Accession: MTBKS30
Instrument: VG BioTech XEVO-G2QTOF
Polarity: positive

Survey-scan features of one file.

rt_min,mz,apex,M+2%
0.51,135.943,3.0e2,-
0.52,107.949,1.5e2,-
0.53,159.970,2.6e2,-
0.53,163.938,2.6e2,-
0.53,118.942,2.0e2,-
0.53,143.965,1.5e2,-
0.53,139.960,1.3e2,-
0.53,145.930,1.5e2,-
0.53,142.959,1.4e2,-
0.54,156.968,1.3e2,-
0.55,187.958,1.6e2,-
0.55,149.930,1.2e2,-
0.55,159.965,3.0e2,-
0.55,163.940,2.6e2,-
0.55,97.968,2.3e2,-
0.57,186.983,1.2e2,-
0.58,139.965,2.2e2,-
0.58,154.967,1.3e2,-
0.58,163.933,1.2e2,-
0.59,169.974,1.2e2,-
0.60,96.959,1.1e2,-
0.61,145.953,1.4e2,-
0.61,145.926,1.6e2,-
0.62,142.963,1.4e2,-
0.62,107.948,1.4e2,-
0.62,113.961,2.9e2,-
0.62,143.956,1.8e2,-
0.62,97.970,1.6e2,-
0.62,96.962,1.3e2,-
0.66,184.986,2.3e2,-
0.66,118.942,2.1e2,-
0.67,159.966,2.8e2,-
0.67,171.990,1.7e2,-
0.67,163.942,3.1e2,-
0.67,171.993,1.9e2,-
0.68,113.965,3.0e2,-
0.68,142.960,2.2e2,-
0.69,156.964,1.2e2,-
0.69,147.932,1.4e2,-
0.73,123.040,1.8e2,-
0.75,228.969,3.3e2,-
0.75,242.950,3.0e2,-
0.75,66.018,2.5e2,-
0.75,415.875,1.5e2,-
0.77,423.956,4.6e2,-
0.77,106.003,3.0e2,-
0.77,583.877,2.5e2,-
0.77,94.546,1.1e2,-
0.81,234.182,4.5e2,-
0.88,134.043,3.8e2,-
0.88,134.080,1.8e2,-
0.92,175.057,3.3e2,-
0.94,147.064,4.4e2,-
0.94,117.053,2.6e2,-
0.94,95.049,2.1e2,-
0.94,561.039,2.0e2,-
0.94,490.170,1.8e2,-
0.94,197.010,1.7e2,-
0.94,233.986,1.3e2,-
0.96,289.092,4.5e2,-
0.96,115.038,4.5e2,-
0.96,137.080,4.2e2,-
0.96,186.077,4.2e2,-
0.96,544.139,4.0e2,-
0.96,738.153,3.8e2,-
0.96,136.075,3.3e2,-
0.96,414.047,3.3e2,-
0.96,806.186,3.3e2,-
0.96,101.058,3.1e2,-
0.96,141.016,3.1e2,-
0.96,69.036,2.8e2,-
0.96,146.118,2.7e2,-
0.96,367.101,2.4e2,-
0.96,133.051,2.2e2,-
0.96,95.011,2.0e2,-
0.96,87.044,2.0e2,-
0.96,397.044,1.9e2,-
0.96,171.113,1.8e2,-
0.96,336.081,1.7e2,-
0.96,182.078,1.6e2,-
0.96,218.101,1.4e2,-
0.96,162.113,1.4e2,-
0.96,113.059,1.4e2,-
0.96,161.044,1.4e2,-
0.97,141.019,3.8e2,-
0.97,158.118,3.8e2,-
0.97,837.130,3.6e2,-
0.97,174.113,3.6e2,-
0.97,405.009,3.5e2,-
0.97,130.086,3.3e2,-
0.97,200.164,2.8e2,-
0.97,377.052,1.8e2,-
0.97,186.111,1.7e2,-
0.99,137.058,2.2e2,-
0.99,272.111,2.0e2,-
0.99,170.078,1.7e2,-
0.99,154.087,1.4e2,-
1.00,110.009,2.2e2,-
1.00,183.048,1.9e2,-
1.00,346.042,1.8e2,-
1.01,233.061,2.5e2,-
1.01,186.040,2.3e2,-
1.01,247.041,2.0e2,-
1.01,351.075,1.9e2,-
1.01,361.052,1.9e2,-
1.01,162.022,2.2e2,-
1.02,174.887,1.5e2,-
1.03,216.965,3.0e2,-
1.03,179.980,1.6e2,-
1.06,254.964,2.7e2,-
1.06,230.990,2.1e2,-
1.07,172.061,4.4e2,-
1.07,131.033,2.1e2,-
1.07,157.019,1.9e2,-
1.07,141.959,3.5e2,-
1.07,171.029,1.6e2,-
1.08,277.939,1.2e2,-
1.08,113.022,2.1e2,-
1.08,242.145,1.2e2,-
1.08,405.016,1.1e2,-
1.09,175.026,3.0e2,-
1.09,352.139,2.3e2,-
1.09,128.021,1.2e2,-
1.09,130.085,1.1e2,-
1.09,128.948,2.8e2,-
1.09,202.996,2.4e2,-
1.09,110.008,2.0e2,-
1.09,188.093,1.8e2,-
1.09,171.032,1.3e2,-
1.10,205.952,3.7e2,-
1.10,261.040,1.4e2,-
1.10,344.098,3.3e2,-
1.10,210.924,2.3e2,-
1.10,175.021,2.3e2,-
1.10,277.934,2.3e2,-
1.10,275.997,2.0e2,-
1.10,156.965,1.2e2,-
1.10,179.983,1.7e2,-
1.10,286.921,1.2e2,-
1.10,291.017,1.2e2,-
1.11,285.905,1.4e2,-
1.11,241.157,1.2e2,-
1.11,251.070,2.5e2,-
1.11,145.046,1.2e2,-
1.12,216.968,2.0e2,-
1.12,124.040,1.8e2,-
1.12,179.050,2.9e2,-
1.12,277.969,1.6e2,-
1.12,147.931,1.5e2,-
1.12,184.975,1.4e2,-
1.13,161.045,1.3e2,-
1.13,157.012,4.0e2,-
1.13,172.057,1.5e2,-
1.14,309.090,2.9e2,-
1.14,285.912,1.5e2,-
1.14,247.044,1.2e2,-
1.14,175.025,2.7e2,-
1.14,216.965,2.7e2,-
1.14,263.044,1.1e2,-
1.15,177.040,2.1e2,-
1.15,131.034,1.6e2,-
1.15,230.992,1.5e2,-
1.15,114.971,1.2e2,-
1.15,148.057,1.4e2,-
1.15,115.039,2.4e2,-
1.15,143.037,1.8e2,-
1.15,113.961,1.6e2,-
1.15,309.103,1.5e2,-
1.15,85.029,1.4e2,-
1.15,171.030,1.4e2,-
1.16,113.964,2.7e2,-
1.16,141.016,2.6e2,-
1.16,95.013,1.4e2,-
1.16,251.067,1.6e2,-
1.16,188.098,1.5e2,-
1.16,146.085,1.1e2,-
1.17,179.047,2.3e2,-
1.17,275.068,1.7e2,-
1.17,275.991,1.2e2,-
1.17,309.100,2.0e2,-
1.17,193.926,1.9e2,-
1.17,275.074,1.6e2,-
1.17,277.029,1.2e2,-
1.18,128.070,2.2e2,-
1.18,189.048,1.4e2,-
1.18,179.975,1.2e2,-
1.18,130.120,2.4e2,-
1.18,181.051,1.3e2,-
1.18,263.055,1.7e2,-
1.18,186.078,1.6e2,-
1.18,146.080,1.2e2,-
1.19,174.076,3.9e2,-
1.19,130.963,3.3e2,-
1.19,148.060,2.1e2,-
1.20,263.052,2.3e2,-
1.20,128.950,4.4e2,-
1.20,232.117,2.1e2,-
1.20,261.038,2.0e2,-
1.20,202.998,1.2e2,-
1.20,130.966,4.5e2,-
1.20,118.086,4.2e2,-
1.20,98.986,2.6e2,-
1.20,210.929,1.7e2,-
1.20,396.035,1.7e2,-
1.21,210.925,1.9e2,-
1.21,352.137,1.7e2,-
1.21,159.967,1.2e2,-
1.21,188.091,4.4e2,-
1.21,160.096,1.3e2,-
1.23,111.010,3.3e2,-
1.23,131.035,1.8e2,-
1.23,277.033,1.5e2,-
1.24,110.009,2.0e2,-
1.24,128.018,1.5e2,-
1.24,149.934,1.1e2,-
1.24,146.116,2.2e2,-
1.24,210.078,1.2e2,-
1.24,335.944,1.1e2,-
1.24,130.085,3.7e2,-
1.24,143.954,1.5e2,-
1.24,161.967,1.1e2,-
1.24,113.962,2.0e2,-
1.24,118.943,1.2e2,-
1.25,141.956,3.1e2,-
1.25,175.023,1.8e2,-
1.25,172.098,1.7e2,-
1.25,291.954,1.3e2,-
1.26,381.083,2.6e2,-
1.26,143.033,2.0e2,-
1.26,204.087,1.2e2,-
1.27,189.040,2.1e2,-
1.27,143.958,1.4e2,-
1.27,111.007,3.9e2,-
1.27,201.958,1.6e2,-
1.27,230.991,1.6e2,-
1.27,171.027,1.1e2,-
1.28,337.087,4.1e2,-
1.28,186.076,2.0e2,-
1.28,113.967,1.4e2,-
1.28,335.079,4.2e2,-
1.28,150.056,1.9e2,-
1.28,172.061,1.7e2,-
1.28,101.059,1.4e2,-
1.29,166.086,4.4e2,-
1.29,160.056,3.3e2,-
1.29,352.046,2.4e2,-
1.29,161.057,1.6e2,-
1.29,85.029,1.3e2,-
1.29,109.029,1.1e2,-
1.29,337.097,1.8e2,-
1.29,130.053,1.6e2,-
1.30,153.128,1.2e2,-
1.30,142.086,2.7e2,-
1.30,204.123,2.1e2,-
1.30,337.071,1.3e2,-
1.31,182.083,3.7e2,-
1.31,230.985,1.6e2,-
1.31,141.018,1.5e2,-
1.31,219.138,1.5e2,-
1.31,177.038,1.5e2,-
1.32,220.116,3.0e2,-
1.32,240.113,1.4e2,-
1.32,277.066,1.2e2,-
1.32,344.132,3.2e2,-
1.32,158.966,2.3e2,-
1.32,188.126,1.2e2,-
1.33,160.100,2.5e2,-
1.33,142.123,2.0e2,-
1.33,188.091,4.0e2,-
1.33,144.100,1.3e2,-
1.33,116.070,1.2e2,-
1.33,287.983,1.1e2,-
1.33,182.079,4.0e2,-
1.33,381.089,2.0e2,-
1.33,127.036,2.0e2,-
1.33,133.031,1.3e2,-
1.33,115.036,1.1e2,-
1.34,335.941,2.6e2,-
1.34,117.054,2.0e2,-
1.35,110.011,1.6e2,-
1.35,344.134,3.6e2,-
1.35,162.022,3.6e2,-
1.35,342.176,1.6e2,-
1.35,263.957,1.5e2,-
1.35,175.024,1.4e2,-
1.35,172.977,2.9e2,-
1.35,179.981,1.1e2,-
1.36,251.070,4.0e2,-
1.36,130.968,2.3e2,-
1.36,151.034,2.0e2,-
1.36,174.077,1.2e2,-
1.37,181.050,3.2e2,-
1.37,233.056,3.2e2,-
1.37,352.149,1.2e2,-
1.37,110.007,2.6e2,-
1.37,130.050,2.5e2,-
1.37,160.095,1.5e2,-
1.37,151.041,1.4e2,-
1.37,174.115,1.1e2,-
1.38,307.075,1.4e2,-
1.38,345.102,1.3e2,-
1.38,143.958,1.3e2,-
1.38,251.062,1.2e2,-
1.38,437.975,1.8e2,-
1.38,381.077,1.6e2,-
1.38,344.126,1.4e2,-
1.38,115.040,1.4e2,-
1.38,147.033,1.1e2,-
1.41,233.061,3.8e2,-
1.41,154.083,2.0e2,-
1.41,241.154,1.4e2,-
1.41,147.027,2.7e2,-
1.41,148.056,1.3e2,-
1.41,128.017,1.2e2,-
1.42,130.964,2.8e2,-
1.42,127.040,2.2e2,-
1.42,145.052,1.5e2,-
1.42,172.096,1.3e2,-
1.42,101.061,1.2e2,-
1.42,112.005,1.1e2,-
1.42,307.080,1.6e2,-
1.42,202.952,4.5e2,-
1.42,151.036,1.3e2,-
1.43,291.956,2.2e2,-
1.43,310.083,2.0e2,-
1.43,337.085,2.8e2,-
1.43,269.149,1.6e2,-
1.44,162.076,1.7e2,-
1.44,277.070,1.6e2,-
1.44,143.962,1.2e2,-
1.44,158.151,1.1e2,-
1.45,130.966,4.0e2,-
1.45,154.081,1.7e2,-
1.45,279.102,1.4e2,-
1.45,181.052,3.2e2,-
1.45,263.954,3.0e2,-
1.45,352.042,1.8e2,-
1.45,174.109,1.7e2,-
1.46,154.087,3.6e2,-
1.47,291.950,2.8e2,-
1.47,140.007,1.8e2,-
1.47,174.118,1.7e2,-
1.47,381.074,1.1e2,-
1.47,148.061,1.1e2,-
1.47,393.987,3.6e2,-
1.47,437.979,2.2e2,-
1.47,343.918,1.6e2,-
1.47,229.151,3.7e2,-
1.47,277.075,2.1e2,-
1.47,215.015,1.7e2,-
1.48,337.086,2.4e2,-
1.48,130.121,1.2e2,-
1.49,335.938,3.1e2,-
1.49,174.113,2.4e2,-
1.49,175.025,2.3e2,-
1.49,147.033,1.9e2,-
1.49,137.062,1.3e2,-
1.49,335.951,2.4e2,-
1.50,111.007,3.7e2,-
1.50,158.044,1.7e2,-
1.50,158.116,1.3e2,-
1.50,202.950,4.0e2,-
1.50,147.027,4.0e2,-
1.50,143.958,2.4e2,-
1.51,201.957,3.6e2,-
1.51,127.040,1.5e2,-
1.51,170.079,1.1e2,-
1.51,291.950,2.1e2,-
1.51,158.155,1.5e2,-
1.51,438.992,1.3e2,-
1.51,142.122,1.2e2,-
1.52,175.021,1.6e2,-
1.52,153.127,1.4e2,-
1.52,190.073,1.2e2,-
1.53,230.989,2.3e2,-
1.53,130.019,2.0e2,-
1.53,114.972,1.4e2,-
1.53,204.033,1.4e2,-
1.54,128.948,3.0e2,-
1.54,287.982,1.5e2,-
1.54,146.077,1.3e2,-
1.54,381.078,1.2e2,-
1.54,291.955,2.7e2,-
1.54,158.047,1.5e2,-
1.54,256.132,1.3e2,-
1.54,128.951,3.7e2,-
1.54,111.010,2.9e2,-
1.54,200.170,2.1e2,-
1.54,215.138,1.2e2,-
1.54,242.136,1.1e2,-
1.54,142.125,1.1e2,-
1.55,162.076,2.2e2,-
1.55,200.165,2.1e2,-
1.55,172.061,1.3e2,-
1.55,120.065,2.0e2,-
1.55,186.077,1.4e2,-
1.55,144.063,1.3e2,-
1.55,241.156,3.5e2,-
1.55,160.109,1.6e2,-
1.55,182.987,1.5e2,-
